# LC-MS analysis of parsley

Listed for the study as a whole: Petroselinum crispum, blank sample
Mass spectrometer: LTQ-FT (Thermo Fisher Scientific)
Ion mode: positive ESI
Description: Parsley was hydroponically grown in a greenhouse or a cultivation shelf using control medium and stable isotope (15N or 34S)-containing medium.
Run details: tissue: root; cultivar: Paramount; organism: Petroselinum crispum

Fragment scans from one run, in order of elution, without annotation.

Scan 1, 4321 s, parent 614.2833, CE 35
data = [(597.4240, 22), (596.4559, 100), (595.4329, 83), (584.8495, 19), (582.3596, 31), (555.2935, 45), (548.9222, 24), (485.7931, 21), (476.0986, 21), (475.4462, 18)]

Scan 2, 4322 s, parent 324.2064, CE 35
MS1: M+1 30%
data = [(268.1841, 100), (212.0866, 4)]

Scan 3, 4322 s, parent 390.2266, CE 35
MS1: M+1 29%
data = [(373.2630, 10), (372.3104, 24), (371.4437, 6), (260.3112, 7), (196.0108, 9), (184.1210, 9), (159.9739, 100), (158.9974, 12), (141.9535, 13), (113.9557, 6)]

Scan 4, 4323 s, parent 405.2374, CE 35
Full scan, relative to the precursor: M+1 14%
data = [(388.3648, 49), (387.2254, 100), (377.4326, 5), (370.3542, 16), (369.2293, 23), (359.3213, 8), (276.3463, 7), (259.2250, 7), (258.1407, 6), (225.0602, 15)]

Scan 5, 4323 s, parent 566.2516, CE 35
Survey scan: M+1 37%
data = [(557.4040, 18), (548.4562, 100), (547.4330, 17), (491.4406, 23), (419.3243, 33), (404.3252, 19), (401.3329, 19), (272.1832, 16), (271.1572, 17), (179.0278, 12)]

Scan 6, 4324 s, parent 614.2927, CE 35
data = [(604.6848, 43), (597.0826, 29), (596.2073, 100), (595.3920, 80), (581.4067, 22), (553.4130, 20), (540.9669, 28), (539.7058, 19), (516.3890, 22), (442.4952, 20)]

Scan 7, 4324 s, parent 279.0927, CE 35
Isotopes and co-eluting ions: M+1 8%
data = [(219.0947, 7), (202.1338, 4), (201.0450, 100)]

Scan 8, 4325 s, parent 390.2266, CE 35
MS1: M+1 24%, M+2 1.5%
data = [(374.3633, 4), (373.3102, 11), (372.3638, 4), (185.1161, 2), (184.0363, 6), (161.0192, 22), (159.9519, 100), (149.0907, 2), (141.9975, 10), (113.9428, 5)]

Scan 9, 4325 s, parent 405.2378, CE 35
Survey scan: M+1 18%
data = [(388.3462, 55), (387.2026, 100), (377.3630, 5), (370.2883, 18), (369.2864, 25), (359.2631, 9), (342.3248, 6), (276.2809, 10), (258.2565, 8), (225.1907, 19)]

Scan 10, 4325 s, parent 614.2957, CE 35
data = [(597.5057, 29), (596.3876, 59), (595.4496, 100), (582.4423, 18), (581.4839, 29), (554.3109, 21), (539.3172, 18), (466.4871, 16), (425.4410, 22), (396.3560, 15)]

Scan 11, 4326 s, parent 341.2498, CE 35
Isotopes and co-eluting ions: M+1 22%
data = [(323.2596, 100), (305.3518, 3), (217.2017, 2), (175.0365, 2), (160.9899, 2), (135.1156, 3), (121.1124, 3), (108.9829, 2)]

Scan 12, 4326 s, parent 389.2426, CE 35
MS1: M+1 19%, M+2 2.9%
data = [(372.2939, 100), (371.2486, 25), (361.3172, 22), (323.2401, 16), (260.1927, 27), (225.0825, 16), (196.0836, 40), (195.0253, 9), (159.0792, 26), (130.0437, 12)]

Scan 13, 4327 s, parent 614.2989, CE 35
data = [(604.8904, 35), (598.4379, 22), (597.3814, 23), (596.2665, 100), (595.3962, 63), (582.4982, 24), (562.4706, 25), (554.6735, 24), (430.3751, 27), (395.0851, 30)]

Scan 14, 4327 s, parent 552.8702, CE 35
data = [(535.3604, 6), (534.3105, 6), (477.4024, 8), (476.6655, 3), (423.3105, 12), (422.4807, 5), (406.3693, 10), (405.2971, 100), (404.3844, 22), (403.2756, 10)]

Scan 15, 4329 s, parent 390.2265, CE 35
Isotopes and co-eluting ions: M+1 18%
data = [(373.3315, 8), (372.2466, 4), (183.9732, 7), (160.9569, 18), (159.9274, 100), (143.0633, 2), (141.9781, 10), (113.9305, 5)]

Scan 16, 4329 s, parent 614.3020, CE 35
data = [(605.8082, 24), (596.5532, 88), (595.5287, 100), (582.6297, 44), (581.5098, 35), (578.2722, 37), (570.1960, 30), (568.2333, 65), (442.1001, 51), (423.4760, 29)]

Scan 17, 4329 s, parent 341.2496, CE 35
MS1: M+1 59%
data = [(323.2815, 100), (305.1559, 3), (247.1947, 6), (149.1693, 2), (146.9419, 3), (135.1484, 4), (121.1001, 4)]

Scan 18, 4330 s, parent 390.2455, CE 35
data = [(373.2874, 3), (372.2815, 10), (196.0223, 3), (184.1312, 8), (159.9516, 100), (142.0614, 10), (114.0241, 5)]

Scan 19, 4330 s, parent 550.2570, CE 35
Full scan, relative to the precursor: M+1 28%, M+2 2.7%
data = [(532.3294, 2), (475.3010, 8), (421.1271, 7), (403.2637, 100)]

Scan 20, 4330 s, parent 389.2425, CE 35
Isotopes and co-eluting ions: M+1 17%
data = [(372.3739, 100), (371.3287, 23), (361.3379, 23), (354.3753, 10), (323.2231, 20), (260.2426, 37), (225.1564, 17), (196.0665, 41), (158.9849, 29), (129.9747, 14)]

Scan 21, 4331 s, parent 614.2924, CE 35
data = [(605.3889, 25), (597.4562, 38), (596.5197, 71), (595.4739, 100), (577.2303, 23), (553.4299, 21), (550.2087, 25), (510.2902, 27), (455.1614, 22), (424.9440, 23)]

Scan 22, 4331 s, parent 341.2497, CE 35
data = [(323.2971, 100), (305.2751, 3), (247.2808, 6), (203.1702, 2), (161.1154, 2), (149.1028, 3), (135.0539, 4), (121.1110, 2)]

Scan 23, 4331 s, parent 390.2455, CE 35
data = [(373.3590, 2), (372.3024, 6), (184.0737, 7), (159.9553, 100), (142.0223, 11), (114.0473, 6)]

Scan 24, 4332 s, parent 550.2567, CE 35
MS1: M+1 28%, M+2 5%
data = [(475.3036, 9), (421.1422, 9), (403.2673, 100)]

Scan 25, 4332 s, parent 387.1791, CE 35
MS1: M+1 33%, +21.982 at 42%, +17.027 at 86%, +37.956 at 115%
data = [(369.3093, 39), (281.1564, 100), (265.0775, 40), (263.0674, 62), (258.3136, 28), (249.1970, 15), (233.1538, 20), (136.9337, 18), (126.9837, 34), (119.0400, 24)]

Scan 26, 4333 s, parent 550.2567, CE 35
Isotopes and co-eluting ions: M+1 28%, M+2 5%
data = [(533.2868, 3), (532.3574, 3), (476.3583, 5), (475.2666, 7), (422.2006, 4), (421.1154, 16), (404.2923, 59), (403.2946, 100), (178.9645, 2)]

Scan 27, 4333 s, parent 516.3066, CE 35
data = [(498.3762, 63), (184.0107, 100)]

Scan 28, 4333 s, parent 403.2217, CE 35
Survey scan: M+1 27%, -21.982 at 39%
data = [(386.2844, 100), (385.2237, 38), (375.4128, 29), (368.2806, 22), (357.2598, 12), (340.3003, 10), (274.2147, 26), (233.9840, 8), (225.1523, 9), (211.1106, 33)]

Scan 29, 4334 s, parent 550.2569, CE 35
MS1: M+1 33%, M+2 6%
data = [(532.3749, 2), (475.2712, 8), (421.0674, 9), (403.2790, 100)]

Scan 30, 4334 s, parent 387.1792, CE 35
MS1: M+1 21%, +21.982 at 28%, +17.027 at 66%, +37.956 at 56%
data = [(369.2926, 34), (368.4437, 20), (281.0607, 100), (265.1574, 48), (263.0482, 54), (258.2878, 12), (245.1678, 16), (233.1089, 14), (126.9178, 38), (119.0464, 30)]

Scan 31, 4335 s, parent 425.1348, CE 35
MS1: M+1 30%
data = [(416.2780, 20), (415.4179, 13), (408.3535, 24), (407.3435, 100), (406.2403, 36), (381.3323, 25), (379.0381, 16), (367.0766, 21), (348.1987, 12), (255.2268, 14)]

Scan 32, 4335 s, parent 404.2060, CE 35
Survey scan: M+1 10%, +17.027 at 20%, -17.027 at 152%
data = [(387.2623, 93), (386.3257, 100), (385.2527, 23), (376.3318, 8), (375.2543, 22), (368.3143, 23), (358.3371, 9), (275.3254, 7), (274.2786, 22), (211.0611, 33)]

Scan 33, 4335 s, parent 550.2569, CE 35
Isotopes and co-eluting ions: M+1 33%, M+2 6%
data = [(533.3990, 3), (532.5639, 3), (476.3498, 6), (475.3447, 7), (422.2081, 4), (421.1746, 13), (404.3086, 58), (403.2903, 100)]

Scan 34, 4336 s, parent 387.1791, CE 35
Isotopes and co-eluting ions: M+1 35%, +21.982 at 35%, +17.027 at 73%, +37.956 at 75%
data = [(369.2276, 30), (368.3972, 12), (281.1796, 100), (265.1888, 41), (263.0966, 62), (245.1021, 15), (233.0237, 23), (144.9847, 13), (126.9774, 39), (119.0033, 33)]

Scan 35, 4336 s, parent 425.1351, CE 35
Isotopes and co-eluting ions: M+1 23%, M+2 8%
data = [(408.3964, 16), (407.3562, 100), (406.3111, 46), (389.1282, 9), (381.4063, 20), (367.0087, 15), (365.4107, 10), (326.9504, 6), (267.2609, 11), (251.1956, 7)]

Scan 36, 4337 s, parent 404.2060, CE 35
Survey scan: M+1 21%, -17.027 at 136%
data = [(387.2332, 94), (386.4041, 100), (385.3938, 27), (375.2814, 19), (368.3102, 17), (358.2991, 8), (275.2782, 7), (274.2056, 27), (234.1975, 8), (211.0479, 32)]

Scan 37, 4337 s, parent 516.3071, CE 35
data = [(498.4060, 70), (184.1136, 100)]

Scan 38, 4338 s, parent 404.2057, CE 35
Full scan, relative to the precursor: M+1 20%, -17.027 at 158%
data = [(387.2273, 92), (386.4525, 100), (385.4393, 24), (376.4175, 7), (375.3394, 19), (368.3258, 16), (358.3514, 8), (274.2127, 23), (234.1069, 8), (211.0892, 30)]

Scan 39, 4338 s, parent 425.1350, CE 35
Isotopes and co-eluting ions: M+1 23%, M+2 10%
data = [(415.9562, 46), (389.2924, 44), (381.3756, 100), (379.3346, 52), (367.2878, 47), (365.4157, 50), (351.1708, 37), (331.3149, 30), (253.2924, 41), (155.8127, 25)]

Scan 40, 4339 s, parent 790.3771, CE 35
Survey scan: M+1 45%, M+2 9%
data = [(773.3427, 57), (772.3053, 94), (744.0501, 69), (726.3675, 46), (687.9218, 46), (648.6467, 100), (643.3452, 68), (516.5219, 67), (483.1541, 54), (411.3178, 82)]

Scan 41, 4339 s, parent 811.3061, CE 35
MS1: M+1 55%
data = [(795.5621, 31), (792.6490, 100), (779.6331, 23), (778.5391, 47), (766.6497, 57), (706.9478, 24), (681.3503, 26), (567.8796, 55), (426.1295, 24), (409.4636, 28)]

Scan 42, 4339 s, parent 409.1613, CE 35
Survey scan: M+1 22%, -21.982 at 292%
data = [(400.4915, 14), (391.4040, 72), (390.4422, 96), (379.3483, 11), (372.3813, 7), (367.9834, 7), (365.2921, 12), (351.3088, 16), (289.1425, 100), (288.2133, 9)]

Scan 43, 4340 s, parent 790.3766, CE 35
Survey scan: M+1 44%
data = [(772.5751, 80), (771.5554, 100), (767.1093, 50), (762.1526, 24), (746.0351, 31), (740.0294, 23), (726.2811, 22), (671.9218, 36), (659.6387, 24), (453.4099, 23)]

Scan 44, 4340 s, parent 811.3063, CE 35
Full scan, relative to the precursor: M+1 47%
data = [(793.5048, 80), (792.5659, 100), (786.1049, 40), (778.4214, 33), (753.7142, 39), (690.6068, 23), (551.5571, 38), (459.0774, 21), (433.7770, 31), (426.1935, 27)]

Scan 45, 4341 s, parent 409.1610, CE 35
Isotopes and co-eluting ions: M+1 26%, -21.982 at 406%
data = [(400.1339, 12), (392.2222, 7), (391.3120, 53), (390.3465, 79), (379.2242, 8), (377.4068, 6), (351.3311, 7), (349.2843, 9), (348.3474, 12), (289.1607, 100)]

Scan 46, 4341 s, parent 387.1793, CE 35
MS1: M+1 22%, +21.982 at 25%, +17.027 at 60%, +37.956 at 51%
data = [(370.2745, 30), (369.3440, 21), (282.1247, 50), (281.0823, 100), (265.1250, 28), (264.0418, 30), (263.0531, 55), (232.9999, 22), (127.0260, 56), (118.9418, 41)]

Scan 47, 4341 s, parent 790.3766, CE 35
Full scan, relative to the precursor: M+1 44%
data = [(774.5555, 17), (773.4256, 100), (760.9797, 11), (755.7203, 14), (746.0278, 12), (726.8878, 13), (661.5544, 10), (580.4367, 11), (533.5959, 39), (516.3503, 12)]

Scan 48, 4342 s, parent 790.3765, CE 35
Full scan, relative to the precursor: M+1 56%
data = [(773.2553, 23), (772.4995, 74), (771.5453, 100), (754.3396, 45), (749.8970, 32), (708.5757, 31), (705.5469, 24), (618.6645, 45), (596.4683, 33), (588.1614, 36)]

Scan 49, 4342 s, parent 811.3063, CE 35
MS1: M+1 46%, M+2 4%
data = [(792.6832, 100), (779.3367, 36), (778.7169, 59), (775.7132, 52), (748.9832, 36), (553.2855, 38), (552.2298, 29), (534.4689, 85), (426.3299, 27), (425.2782, 37)]

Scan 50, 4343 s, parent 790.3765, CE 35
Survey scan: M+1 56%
data = [(774.7475, 52), (773.7560, 66), (772.9775, 100), (751.7294, 41), (716.6163, 28), (636.4789, 24), (586.6345, 19), (533.3555, 84), (517.2862, 24), (463.2234, 27)]

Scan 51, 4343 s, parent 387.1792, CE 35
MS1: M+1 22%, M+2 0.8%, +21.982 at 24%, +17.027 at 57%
data = [(370.3184, 23), (282.1690, 43), (281.0963, 100), (266.0284, 19), (265.1475, 33), (264.1270, 39), (262.9665, 53), (232.9888, 22), (126.9038, 66), (118.9818, 38)]

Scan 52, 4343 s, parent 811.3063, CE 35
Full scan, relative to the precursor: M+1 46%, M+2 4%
data = [(794.4688, 100), (793.4722, 64), (779.5021, 39), (737.6675, 39), (682.2184, 51), (665.5881, 50), (553.5622, 40), (433.1260, 44), (426.2446, 40), (371.2443, 53)]

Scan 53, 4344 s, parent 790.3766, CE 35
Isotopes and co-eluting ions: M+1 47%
data = [(774.5182, 60), (773.5664, 100), (772.4775, 24), (720.5885, 21), (708.4911, 22), (687.1812, 20), (674.7297, 24), (611.8066, 23), (533.6061, 93), (531.4149, 31)]

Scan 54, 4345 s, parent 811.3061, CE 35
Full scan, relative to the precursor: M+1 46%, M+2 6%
data = [(796.8480, 38), (794.5644, 47), (793.6002, 100), (780.5856, 61), (779.4609, 29), (751.5348, 25), (713.4603, 29), (565.3696, 23), (535.4526, 30), (426.4542, 33)]

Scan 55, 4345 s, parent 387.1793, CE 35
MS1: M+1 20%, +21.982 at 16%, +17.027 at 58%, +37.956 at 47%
data = [(370.4018, 33), (282.0880, 100), (281.1259, 87), (265.2522, 33), (264.0699, 40), (263.2665, 52), (246.1143, 29), (232.9639, 34), (126.9875, 76), (118.9986, 33)]

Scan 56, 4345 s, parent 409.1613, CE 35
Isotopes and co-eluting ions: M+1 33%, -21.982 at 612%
data = [(399.8322, 7), (391.4229, 29), (390.4333, 46), (379.2740, 17), (373.2022, 7), (363.3250, 8), (349.1967, 13), (347.9297, 9), (289.1581, 100), (288.3529, 23)]

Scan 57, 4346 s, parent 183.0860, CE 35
data = [(164.9984, 100), (146.9852, 66), (141.9138, 6), (128.9910, 12), (111.0474, 3), (99.0177, 3), (68.9420, 4)]

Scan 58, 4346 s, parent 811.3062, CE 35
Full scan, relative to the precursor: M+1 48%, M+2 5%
data = [(793.8127, 77), (780.5397, 33), (779.4277, 100), (768.6775, 26), (765.7271, 66), (715.7365, 34), (705.1826, 24), (657.2794, 35), (425.2538, 32), (364.3044, 35)]

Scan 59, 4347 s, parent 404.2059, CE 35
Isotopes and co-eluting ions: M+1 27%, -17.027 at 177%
data = [(388.2304, 100), (387.4060, 86), (386.4558, 20), (377.2649, 6), (376.2723, 9), (369.3121, 9), (359.2773, 5), (275.2148, 6), (212.0661, 7), (211.1566, 8)]

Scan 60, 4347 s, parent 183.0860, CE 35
data = [(164.9937, 100), (146.9814, 60), (141.9380, 6), (129.0535, 12), (110.9929, 3), (98.9827, 3), (68.9526, 4)]
